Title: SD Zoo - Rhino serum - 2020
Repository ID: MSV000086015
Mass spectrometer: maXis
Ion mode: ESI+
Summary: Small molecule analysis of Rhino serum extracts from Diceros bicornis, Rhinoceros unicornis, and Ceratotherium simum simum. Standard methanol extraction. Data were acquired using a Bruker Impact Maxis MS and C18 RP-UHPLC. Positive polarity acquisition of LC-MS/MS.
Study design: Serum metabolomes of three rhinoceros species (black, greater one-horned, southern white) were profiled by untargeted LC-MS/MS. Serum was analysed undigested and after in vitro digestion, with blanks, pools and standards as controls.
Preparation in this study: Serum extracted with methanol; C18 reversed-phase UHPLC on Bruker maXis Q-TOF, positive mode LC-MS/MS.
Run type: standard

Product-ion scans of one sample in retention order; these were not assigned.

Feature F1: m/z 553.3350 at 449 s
123.044 5
164.922 5
237.106 5
251.125 4
267.123 5
281.072 5
295.151 7
307.149 5
313.236 4
393.202 11
394.199 4
441.206 7
550.333 3
553.333 100

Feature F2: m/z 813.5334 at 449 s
123.040 5
179.068 4
385.183 6
813.534 100

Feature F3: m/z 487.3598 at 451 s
95.086 5
99.046 5
133.105 5
209.082 4
283.114 3
309.267 3
485.271 4
487.360 100

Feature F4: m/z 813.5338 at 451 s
214.125 5
239.090 5
813.531 100

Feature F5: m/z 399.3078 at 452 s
97.068 5
109.064 5
123.041 13
123.078 5
123.117 5
139.073 5
165.045 9
177.055 6
197.078 6
237.110 8
341.156 7
343.227 6
399.308 100

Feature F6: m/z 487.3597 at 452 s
80.948 4
91.056 5
123.043 5
127.073 5
133.100 19
134.105 8
139.075 6
165.050 11
487.360 100

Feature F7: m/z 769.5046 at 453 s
123.041 7
343.221 5
507.269 7
766.531 6
769.510 100

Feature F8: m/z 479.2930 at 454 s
133.075 11
151.037 5
165.050 4
179.027 100
180.030 7
181.023 5
197.038 55
198.041 7

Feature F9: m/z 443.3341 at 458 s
123.043 6
124.045 4
135.082 3
181.083 3
205.042 4
223.093 5
225.042 3
237.105 3
251.122 4
357.254 3
443.336 100

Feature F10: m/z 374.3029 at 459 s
113.059 7
123.081 9
165.044 12
179.107 6
374.301 100

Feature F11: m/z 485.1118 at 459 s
111.081 10
123.039 16
137.056 12
139.073 9
149.094 16
165.049 12
177.086 15
177.127 10
180.032 10
209.079 14
235.089 10
237.110 22
281.135 10
485.111 100

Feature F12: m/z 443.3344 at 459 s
81.072 3
123.041 11
123.082 4
179.067 5
237.111 8
255.122 5
443.335 100

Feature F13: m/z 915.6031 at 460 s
209.081 5
267.118 6
913.505 7
915.597 100

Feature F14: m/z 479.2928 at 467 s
133.076 9
179.028 100
180.030 15
181.027 5
197.038 75
197.079 5
198.039 7
199.032 5

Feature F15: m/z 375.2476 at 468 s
96.089 5
123.043 6
137.097 7
164.042 41
165.048 100
166.051 9
167.047 7
375.245 69

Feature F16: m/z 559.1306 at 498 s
123.041 15
123.079 4
137.060 6
181.083 9
195.099 6
227.049 4
237.107 9
267.119 5
283.113 6
295.153 8
301.211 15
311.146 5
557.404 5
559.131 100

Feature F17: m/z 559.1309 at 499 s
113.061 3
123.044 10
137.058 3
179.068 4
179.102 4
181.083 3
197.075 4
221.113 3
223.058 3
225.043 3
237.112 6
253.142 3
557.283 4
559.130 100

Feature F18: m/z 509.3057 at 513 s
109.100 6
123.042 12
123.119 5
133.076 17
163.147 5
179.027 66
180.031 9
184.889 5
209.078 6
223.096 6
283.264 5
313.274 100
314.276 14
507.286 5

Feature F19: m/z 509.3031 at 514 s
95.086 5
123.043 8
133.076 21
179.027 62
180.029 4
181.083 4
197.040 6
205.082 6
251.120 4
279.159 4
313.274 100
314.276 27
315.275 5

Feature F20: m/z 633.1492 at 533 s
123.042 5
137.059 4
179.106 2
184.889 3
195.100 2
197.080 3
223.062 2
225.067 3
237.108 3
327.179 2
329.158 2
355.073 2
356.071 3
633.148 100

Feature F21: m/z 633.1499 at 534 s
123.041 9
137.054 4
195.102 3
197.076 6
209.079 8
223.088 3
225.066 4
237.109 8
295.153 4
300.058 4
323.147 4
329.156 5
631.441 5
633.152 100

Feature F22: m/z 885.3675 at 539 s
91.054 12
119.087 28
197.083 7
495.143 15
571.166 8
649.211 21
689.247 19
690.248 16
767.292 43
768.295 32
769.308 9
807.317 24
808.321 13
885.363 100

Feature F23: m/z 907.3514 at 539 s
123.043 3
181.085 3
251.126 3
255.123 3
459.222 2
907.350 100

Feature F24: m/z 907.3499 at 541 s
137.059 2
293.132 1
309.124 1
453.214 2
515.194 2
553.272 1
907.348 100

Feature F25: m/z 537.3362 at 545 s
123.041 16
133.077 32
137.055 8
179.029 69
181.083 9
193.082 8
197.036 10
237.112 12
282.281 18
295.147 8
341.306 100
342.308 15
495.297 26
496.305 9

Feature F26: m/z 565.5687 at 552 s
123.038 4
197.079 5
209.079 6
281.297 9
282.278 95
283.283 28
299.304 22
300.310 4
309.325 18
310.310 100
311.313 27
327.335 21
565.565 7

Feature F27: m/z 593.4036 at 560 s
123.043 10
137.059 5
177.091 8
181.085 6
184.889 5
237.108 9
251.126 7
263.125 7
279.115 5
310.309 6
353.157 6
481.280 10
591.306 6
593.402 100

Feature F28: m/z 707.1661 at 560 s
80.949 4
123.041 5
137.057 4
181.082 6
195.095 4
197.078 4
223.063 5
267.120 4
329.163 4
355.069 4
357.069 4
369.188 6
401.180 5
707.168 100

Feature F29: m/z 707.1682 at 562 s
123.041 4
197.077 2
223.065 3
237.112 2
271.112 2
299.062 3
301.057 3
323.142 2
355.068 2
357.066 3
361.021 2
704.517 2
705.389 2
707.168 100

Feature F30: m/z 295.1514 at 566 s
90.977 6
123.042 18
123.081 6
179.066 63
180.070 8
195.098 20
235.094 14
235.131 7
237.109 100
238.109 7
293.132 19
293.171 11
295.155 10
